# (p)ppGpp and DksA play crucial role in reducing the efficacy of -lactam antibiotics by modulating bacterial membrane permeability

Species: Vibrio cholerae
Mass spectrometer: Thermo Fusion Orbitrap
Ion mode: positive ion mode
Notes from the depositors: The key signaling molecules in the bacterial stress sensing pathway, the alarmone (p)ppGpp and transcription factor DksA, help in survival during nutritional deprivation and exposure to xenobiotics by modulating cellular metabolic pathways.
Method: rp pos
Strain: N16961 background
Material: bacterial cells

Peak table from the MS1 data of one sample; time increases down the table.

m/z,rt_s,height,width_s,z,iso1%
457.436,632,3.8e4,9,-,-
789.669,632,3.8e4,7,-,-
281.248,632,3.3e4,11,-,-
471.251,632,3.3e4,9,-,-
506.197,632,2.6e4,12,-,-
569.369,632,2.6e4,5,-,-
585.344,632,2.5e4,5,2,61
471.416,632,1.3e4,7,-,-
414.430,632,1.3e4,16,-,-
357.147,635,4.7e4,9,-,-
355.215,635,4.4e4,7,-,-
287.201,635,3.7e4,16,-,-
447.251,635,2.7e4,7,-,-
580.444,635,2.7e4,9,-,-
479.843,635,2.3e4,7,-,-
431.155,635,2.0e4,11,-,-
319.224,635,1.7e4,12,-,-
558.463,635,1.6e4,7,-,-
415.182,635,1.4e4,11,-,-
576.493,635,1.2e4,9,-,-
553.389,635,1.2e4,18,-,-
304.248,637,5.2e4,7,-,-
493.859,637,2.5e4,9,2,77
692.455,637,2.0e4,20,2,60
500.394,637,1.9e4,12,-,-
825.561,637,9.6e3,18,-,-
663.443,637,8.4e3,11,-,-
569.871,639,1.9e4,12,-,-
684.469,639,1.8e4,23,-,-
520.252,639,1.7e4,12,-,-
525.479,639,1.0e4,23,-,-
554.550,641,4.2e4,16,1,44
434.267,641,3.6e4,9,-,-
352.739,641,2.6e4,30,-,-
409.235,641,1.6e4,12,-,-
386.326,641,1.5e4,9,-,-
307.190,642,3.7e4,9,-,-
691.951,642,3.4e4,28,-,-
319.284,642,2.8e4,11,-,-
675.475,642,2.7e4,25,2,90
329.172,642,2.6e4,7,-,-
508.582,642,1.0e4,16,-,-
205.195,642,9.7e3,16,-,-
737.581,642,9.6e3,14,-,-
166.247,642,9.1e3,12,-,-
273.242,642,8.5e3,14,-,-
120.020,642,8.2e3,20,-,-
733.469,642,7.5e3,12,-,-
659.963,644,3.7e4,23,-,-
669.066,644,3.7e4,20,-,-
433.352,644,2.6e4,9,-,-
360.211,644,2.4e4,37,-,-
353.241,644,2.0e4,23,-,-
660.957,644,1.5e4,16,-,-
670.080,644,1.5e4,16,-,-
343.734,644,1.5e4,20,-,-
120.981,644,1.0e4,18,-,-
353.719,644,8.3e3,23,-,-
676.977,644,5.7e3,11,-,-
275.201,646,3.3e4,9,-,-
440.277,646,3.0e4,9,-,-
697.982,646,1.3e4,23,-,-
664.672,646,1.0e4,16,-,-
392.288,646,7.6e3,14,-,-
678.508,646,6.7e3,14,-,-
366.373,648,4.4e4,13,1,27
323.219,648,2.5e4,11,-,-
438.503,648,1.4e4,12,-,-
360.746,648,1.1e4,12,-,-
257.267,649,3.2e4,18,-,-
391.225,649,1.5e4,20,-,-
682.454,649,1.4e4,11,2,76
507.271,649,1.2e4,14,-,-
711.970,649,1.1e4,18,-,-
125.986,649,8.9e3,30,-,-
127.075,649,8.2e3,20,-,-
285.191,649,8.1e3,28,-,-
323.256,651,4.6e4,11,-,-
350.715,651,4.1e4,14,2,36
336.781,651,4.1e4,7,-,-
365.739,651,3.5e4,20,2,54
526.520,651,3.2e4,14,1,41
608.429,651,2.0e4,7,-,-
316.285,651,1.8e4,9,-,-
369.750,651,1.8e4,16,2,50
342.726,651,1.5e4,13,-,-
265.253,651,1.3e4,11,-,-
498.400,651,1.3e4,11,-,-
399.272,651,1.1e4,7,-,-
765.465,651,1.0e4,9,-,-
425.362,651,9.6e3,23,-,-
247.206,651,8.9e3,18,-,-
458.348,653,5.1e4,9,-,-
377.738,653,4.6e4,16,2,51
328.285,653,3.8e4,7,-,-
727.461,653,3.6e4,7,1,46
414.321,653,3.5e4,7,-,-
282.279,653,2.5e4,11,-,-
759.449,653,2.1e4,23,-,-
429.198,653,1.7e4,7,-,-
